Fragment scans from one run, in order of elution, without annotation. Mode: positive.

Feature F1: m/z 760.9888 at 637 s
INTENSE (above 25% of base peak): m/z 187.000, 269.005
MODERATE (5-25%): m/z 104.994, 270.008, 351.009, 433.012, 515.018
FAINT (below 5%): m/z 188.003, 271.009, 434.015

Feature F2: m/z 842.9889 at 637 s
INTENSE (above 25% of base peak): m/z 187.000, 269.005, 433.013
MODERATE (5-25%): m/z 270.007, 351.009, 434.018, 515.018
FAINT (below 5%): m/z 104.993, 430.909, 597.031

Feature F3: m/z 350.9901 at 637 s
INTENSE (above 25% of base peak): m/z 104.994, 187.000
MODERATE (5-25%): m/z 269.004
FAINT (below 5%): m/z 105.999, 184.895, 188.004

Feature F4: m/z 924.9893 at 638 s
INTENSE (above 25% of base peak): m/z 269.004, 433.012, 515.016
MODERATE (5-25%): m/z 187.000, 351.007, 434.018, 516.022
FAINT (below 5%): m/z 270.007, 597.019, 679.019

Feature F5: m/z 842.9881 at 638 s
INTENSE (above 25% of base peak): m/z 186.999, 269.004, 433.012
MODERATE (5-25%): m/z 270.007, 351.010, 515.015
FAINT (below 5%): m/z 104.993, 434.017, 516.022, 597.012

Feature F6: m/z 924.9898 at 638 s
INTENSE (above 25% of base peak): m/z 269.004, 433.012, 515.014
MODERATE (5-25%): m/z 104.993, 186.999, 270.006, 351.005, 434.011, 516.019, 597.023

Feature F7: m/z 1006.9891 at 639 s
INTENSE (above 25% of base peak): m/z 269.003, 351.008, 433.012, 515.016
MODERATE (5-25%): m/z 187.000, 270.009, 434.018, 516.019, 597.020, 679.026

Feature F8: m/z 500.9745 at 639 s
INTENSE (above 25% of base peak): m/z 104.993, 186.999, 269.002
MODERATE (5-25%): m/z 99.917, 172.982, 175.039, 182.893, 254.991, 326.958, 495.964

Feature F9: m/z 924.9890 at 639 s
INTENSE (above 25% of base peak): m/z 269.004, 433.011
MODERATE (5-25%): m/z 104.991, 186.998, 351.009, 515.014, 597.015
FAINT (below 5%): m/z 270.007, 430.911, 434.013

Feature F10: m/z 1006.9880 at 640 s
INTENSE (above 25% of base peak): m/z 269.004, 351.005, 433.010, 515.015
MODERATE (5-25%): m/z 186.999, 270.011, 434.015, 516.013, 597.019, 679.022

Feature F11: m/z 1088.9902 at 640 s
INTENSE (above 25% of base peak): m/z 269.004, 351.006, 433.012, 515.015, 597.020
MODERATE (5-25%): m/z 187.000, 434.014, 516.009, 679.021, 761.022

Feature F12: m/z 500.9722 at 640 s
INTENSE (above 25% of base peak): m/z 104.992, 186.999, 269.003
MODERATE (5-25%): m/z 172.982, 175.031, 186.968, 188.011, 199.049, 254.989, 270.010

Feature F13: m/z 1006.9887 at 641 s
INTENSE (above 25% of base peak): m/z 269.003, 433.009, 515.010
MODERATE (5-25%): m/z 186.997, 270.009, 351.005, 434.011, 516.017, 597.015, 679.022

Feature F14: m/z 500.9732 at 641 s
INTENSE (above 25% of base peak): m/z 104.994, 186.997
MODERATE (5-25%): m/z 128.077, 172.980, 244.942, 254.983, 255.990, 266.925, 269.002, 370.846

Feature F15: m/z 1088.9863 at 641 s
INTENSE (above 25% of base peak): m/z 269.002, 351.004, 433.009, 515.013, 597.011, 679.021
MODERATE (5-25%): m/z 186.994, 270.002, 435.012, 598.032

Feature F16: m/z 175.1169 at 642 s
INTENSE (above 25% of base peak): m/z 131.063, 132.069
MODERATE (5-25%): m/z 119.061, 121.070, 133.072, 145.074, 146.082, 147.088, 159.096, 161.120

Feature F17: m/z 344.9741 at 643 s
INTENSE (above 25% of base peak): m/z 104.992, 262.982
MODERATE (5-25%): m/z 98.974, 105.999, 180.982, 198.129, 198.989, 212.996, 320.274, 343.088

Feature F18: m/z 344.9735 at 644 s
INTENSE (above 25% of base peak): m/z 104.992, 262.984, 278.964
MODERATE (5-25%): m/z 98.971, 132.985, 182.896, 215.010, 218.945, 236.904, 240.978

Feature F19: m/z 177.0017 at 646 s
INTENSE (above 25% of base peak): m/z 98.975, 119.059, 131.060, 132.069, 133.072, 175.124
MODERATE (5-25%): m/z 118.966, 126.965, 136.956, 145.075

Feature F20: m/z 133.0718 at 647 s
INTENSE (above 25% of base peak): m/z 59.024, 92.050, 93.056, 118.053, 124.143, 130.993, 131.055, 131.060

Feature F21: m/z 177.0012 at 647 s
INTENSE (above 25% of base peak): m/z 98.975, 131.060, 132.068, 133.073, 145.078, 175.123
MODERATE (5-25%): m/z 116.969, 128.964, 134.956, 159.092

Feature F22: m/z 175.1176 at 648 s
INTENSE (above 25% of base peak): m/z 131.061, 132.068
MODERATE (5-25%): m/z 90.901, 98.975, 119.058, 126.965, 133.072, 142.953, 145.076, 159.091

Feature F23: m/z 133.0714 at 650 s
INTENSE (above 25% of base peak): m/z 133.075
MODERATE (5-25%): m/z 62.949, 68.941, 92.046, 115.963, 116.968, 117.057, 117.960, 118.964, 128.968

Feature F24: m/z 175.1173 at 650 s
INTENSE (above 25% of base peak): m/z 131.060, 132.068
MODERATE (5-25%): m/z 98.974, 104.050, 126.969, 132.957, 144.954, 145.077, 159.093
FAINT (below 5%): m/z 134.959

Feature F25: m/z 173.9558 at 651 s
INTENSE (above 25% of base peak): m/z 131.059, 132.068
MODERATE (5-25%): m/z 92.050, 98.973, 114.948, 132.958, 133.073, 142.955, 145.077, 146.080

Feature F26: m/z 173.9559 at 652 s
INTENSE (above 25% of base peak): m/z 131.059, 132.068, 145.077
MODERATE (5-25%): m/z 98.975, 119.062, 132.957, 133.068, 146.084, 150.971, 159.094

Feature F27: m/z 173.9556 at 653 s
INTENSE (above 25% of base peak): m/z 131.060, 132.069
MODERATE (5-25%): m/z 98.976, 104.050, 132.957, 133.071, 142.952, 145.075, 146.083
FAINT (below 5%): m/z 119.061

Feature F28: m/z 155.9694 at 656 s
INTENSE (above 25% of base peak): m/z 132.959
MODERATE (5-25%): m/z 94.080, 98.972, 112.956, 114.947, 116.971, 130.961, 142.954, 143.072, 150.971

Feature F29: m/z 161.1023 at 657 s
INTENSE (above 25% of base peak): m/z 98.973, 132.068, 145.077
MODERATE (5-25%): m/z 101.953, 119.062, 131.059, 132.093, 133.072, 140.109, 147.093

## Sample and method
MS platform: impact
Method: injection 10 uL
Material: sea spray aerosol
Extract: aerosol headspace collection
Study: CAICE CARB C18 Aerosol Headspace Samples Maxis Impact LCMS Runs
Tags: CAICE
